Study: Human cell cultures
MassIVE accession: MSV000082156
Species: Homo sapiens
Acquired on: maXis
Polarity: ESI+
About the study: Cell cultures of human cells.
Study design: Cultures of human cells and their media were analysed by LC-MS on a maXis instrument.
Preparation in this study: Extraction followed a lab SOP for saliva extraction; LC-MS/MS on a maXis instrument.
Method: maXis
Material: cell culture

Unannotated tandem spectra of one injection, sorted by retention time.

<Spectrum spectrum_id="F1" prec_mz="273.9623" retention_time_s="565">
<Mz>95.061 107.972 152.967 176.067 195.138 216.002 217.107 256.254 272.173 272.257</Mz>
<i>65 67 91 100 54 67 72 63 55 54</i>
</Spectrum>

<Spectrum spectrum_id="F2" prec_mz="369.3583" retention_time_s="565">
<Mz>87.980 95.086 108.087 137.060 149.139 173.991 177.084 191.109 195.970 235.081 245.223 271.248 293.211 295.196 313.168 367.198 369.358</Mz>
<i>14 29 12 20 21 23 18 19 15 19 16 16 16 16 15 14 100</i>
</Spectrum>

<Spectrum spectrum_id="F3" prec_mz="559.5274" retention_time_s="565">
<Mz>137.055 155.142 165.926 190.900 255.217 279.013 308.297 333.912 335.145 343.209 343.814 358.299 369.102 395.151 439.273 471.415 501.116 523.431 557.335</Mz>
<i>81 78 72 91 85 56 52 76 81 87 20 34 73 100 79 80 73 14 62</i>
</Spectrum>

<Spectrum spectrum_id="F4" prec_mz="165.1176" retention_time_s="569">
<Mz>107.062 120.085 124.084 148.072 165.122</Mz>
<i>28 25 16 19 100</i>
</Spectrum>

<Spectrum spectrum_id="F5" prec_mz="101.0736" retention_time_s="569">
<Mz>100.114 101.074</Mz>
<i>26 100</i>
</Spectrum>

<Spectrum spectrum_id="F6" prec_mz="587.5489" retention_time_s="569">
<Mz>151.084 173.986 198.861 207.091 227.136 247.951 251.129 256.823 295.158 311.149 339.042 344.941 355.284 357.158 368.217 368.953 386.991 399.871 414.717 421.101 466.974 521.383 527.237 531.297 542.872 585.449 585.568 587.552</Mz>
<i>22 23 16 15 22 6 16 10 26 20 5 19 24 14 8 11 13 14 12 13 17 6 8 18 11 22 3 100</i>
</Spectrum>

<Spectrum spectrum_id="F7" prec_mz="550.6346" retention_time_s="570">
<Mz>102.079 126.981 172.041 173.993 175.069 204.072 235.241 238.978 263.166 291.116 296.251 298.275 298.358 326.120 331.921 337.126 348.942 353.144 364.820 383.190 384.175 430.177 448.098 479.337 512.051 550.629</Mz>
<i>12 7 9 11 9 9 7 8 10 8 11 12 9 13 10 13 6 5 4 5 5 9 7 9 5 100</i>
</Spectrum>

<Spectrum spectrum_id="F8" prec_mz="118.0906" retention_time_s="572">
<Mz>118.088 118.125 118.457</Mz>
<i>100 56 11</i>
</Spectrum>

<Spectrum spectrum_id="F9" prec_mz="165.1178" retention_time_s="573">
<Mz>80.946 85.039 124.086 136.101 148.089</Mz>
<i>100 62 61 97 86</i>
</Spectrum>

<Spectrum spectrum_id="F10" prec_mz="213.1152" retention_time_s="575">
<Mz>82.945</Mz>
<i>100</i>
</Spectrum>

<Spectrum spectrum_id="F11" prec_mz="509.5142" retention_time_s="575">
<Mz>83.086 145.942 174.008 190.113 198.051 226.217 253.274 254.249 263.161 269.828 281.297 282.279 283.288 290.791 299.302 309.324 310.307 333.199 340.177 363.178 365.195 381.991 392.205 393.161 415.200 449.123 449.152 466.951</Mz>
<i>23 14 16 14 26 37 17 73 15 17 40 100 25 12 15 20 40 12 13 15 14 19 18 11 12 16 17 12</i>
</Spectrum>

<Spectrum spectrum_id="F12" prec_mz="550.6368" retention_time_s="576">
<Mz>209.082 215.999 216.098 237.979 260.819 301.104 311.326 323.151 329.076 347.966 349.892 371.220 376.205 376.997 379.878 383.265 409.019 421.968 439.187 491.364 509.164 514.217 548.386 549.089</Mz>
<i>41 100 17 37 26 39 38 26 27 16 50 41 57 39 33 47 28 56 7 37 40 33 51 50</i>
</Spectrum>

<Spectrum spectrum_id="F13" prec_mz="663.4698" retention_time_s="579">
<Mz>136.062 205.886 294.098 301.891 307.116 311.156 337.208 343.938 357.079 364.177 368.824 368.966 383.137 439.194 439.276 440.209 440.230 488.939 495.263 496.265 517.198 517.822 520.194 532.468 551.326 604.970 607.396 608.384</Mz>
<i>27 31 28 42 52 43 38 29 30 29 27 29 69 61 35 43 43 41 100 28 31 29 32 28 69 32 53 51</i>
</Spectrum>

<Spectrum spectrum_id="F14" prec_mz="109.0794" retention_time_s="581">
<Mz>109.078</Mz>
<i>100</i>
</Spectrum>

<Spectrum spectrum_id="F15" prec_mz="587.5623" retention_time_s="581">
<Mz>101.069 114.134 195.007 216.004 279.126 284.122 287.122 363.942 416.876 419.330 430.994 505.836 523.168 549.763 554.096 573.458 579.288 584.444 584.556 585.177 585.308 585.530 587.558</Mz>
<i>33 6 25 16 11 28 25 13 10 12 13 18 17 20 26 17 5 18 17 16 13 12 100</i>
</Spectrum>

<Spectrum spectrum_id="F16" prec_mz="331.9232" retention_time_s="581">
<Mz>162.909 165.923 173.991 216.000 217.043 241.817 291.190 315.193 328.096</Mz>
<i>25 40 81 100 51 27 15 72 9</i>
</Spectrum>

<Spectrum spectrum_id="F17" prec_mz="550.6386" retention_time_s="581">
<Mz>80.949 296.355 298.344 346.991 374.209 377.236 457.143 462.399 510.437 513.267 548.180</Mz>
<i>99 100 27 73 17 58 57 48 52 92 70</i>
</Spectrum>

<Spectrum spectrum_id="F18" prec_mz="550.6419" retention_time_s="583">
<Mz>147.016 168.036 207.099 298.342 309.327 333.917 362.301 395.166 403.106 409.698 422.968 471.574 480.933 488.373 547.476 549.016</Mz>
<i>81 100 80 49 79 64 65 14 73 25 46 18 99 58 77 26</i>
</Spectrum>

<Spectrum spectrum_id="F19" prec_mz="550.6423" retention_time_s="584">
<Mz>82.947 172.073 196.864 200.056 215.999 253.990 299.348 307.155 318.183 323.215 326.164 363.228 371.091 403.241 432.933 435.162 460.299 468.953 469.416 471.351 491.317 502.941 513.419 532.323 547.554 549.019</Mz>
<i>61 19 88 100 78 58 88 95 23 59 63 34 42 72 85 59 68 55 55 54 45 52 51 73 48 39</i>
</Spectrum>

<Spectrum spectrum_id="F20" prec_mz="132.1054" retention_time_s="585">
<Mz>86.096 86.613 120.962 132.104</Mz>
<i>34 3 10 100</i>
</Spectrum>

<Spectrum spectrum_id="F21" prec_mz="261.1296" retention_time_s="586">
<Mz>158.095 162.089 170.092 200.215 261.132</Mz>
<i>19 20 18 22 100</i>
</Spectrum>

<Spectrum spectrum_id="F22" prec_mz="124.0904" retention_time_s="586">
<Mz>101.963 124.088</Mz>
<i>2 100</i>
</Spectrum>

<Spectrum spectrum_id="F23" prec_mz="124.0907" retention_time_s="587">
<Mz>123.093 123.970 124.037 124.089 124.168</Mz>
<i>17 1 8 100 1</i>
</Spectrum>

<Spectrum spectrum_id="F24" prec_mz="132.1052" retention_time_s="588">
<Mz>85.874 86.098 100.015 132.102</Mz>
<i>12 65 4 100</i>
</Spectrum>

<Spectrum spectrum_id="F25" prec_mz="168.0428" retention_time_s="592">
<Mz>151.011</Mz>
<i>100</i>
</Spectrum>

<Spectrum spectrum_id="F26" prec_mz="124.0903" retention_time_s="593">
<Mz>123.090 123.952 123.967 124.089</Mz>
<i>10 1 2 100</i>
</Spectrum>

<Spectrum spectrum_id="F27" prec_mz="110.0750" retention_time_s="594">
<Mz>109.076 110.074</Mz>
<i>29 100</i>
</Spectrum>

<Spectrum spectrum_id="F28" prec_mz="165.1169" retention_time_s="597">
<Mz>107.058 108.064 124.071 124.091 125.080 147.089 148.085</Mz>
<i>21 8 29 100 87 24 41</i>
</Spectrum>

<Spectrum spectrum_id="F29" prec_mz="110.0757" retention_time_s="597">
<Mz>108.519 110.073</Mz>
<i>10 100</i>
</Spectrum>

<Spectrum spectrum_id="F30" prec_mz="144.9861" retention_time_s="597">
<Mz>103.957 121.967 122.969 131.917 131.968 132.004 144.982</Mz>
<i>45 100 4 4 10 5 85</i>
</Spectrum>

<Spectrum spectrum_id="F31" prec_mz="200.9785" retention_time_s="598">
<Mz>125.963 132.990 138.012 141.941 153.962 155.972 156.985 159.943 159.970 161.969 169.943 177.957 182.966 183.958 184.982 187.970 193.029 200.975</Mz>
<i>12 11 16 41 18 10 14 11 11 12 13 13 36 12 19 13 16 100</i>
</Spectrum>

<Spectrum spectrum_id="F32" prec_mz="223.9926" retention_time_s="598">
<Mz>99.971 114.956 132.973 137.967 138.971 140.962 141.938 141.956 142.938 142.971 143.961 148.970 153.959 155.976 156.987 159.943 159.972 161.971 163.962 179.983 182.963 184.963 184.985 200.973 201.973</Mz>
<i>10 7 6 6 12 3 8 6 10 12 21 9 7 14 13 7 7 19 5 6 56 10 14 100 5</i>
</Spectrum>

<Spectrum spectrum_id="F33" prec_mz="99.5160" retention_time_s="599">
<Mz>76.934 78.003 78.997 79.019 87.003 88.005 88.024 89.003 90.058 91.005 97.012 98.001</Mz>
<i>8 6 15 100 60 34 56 49 3 12 85 11</i>
</Spectrum>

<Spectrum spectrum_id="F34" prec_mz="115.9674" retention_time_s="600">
<Mz>92.952 108.958 110.960 115.966</Mz>
<i>7 5 7 100</i>
</Spectrum>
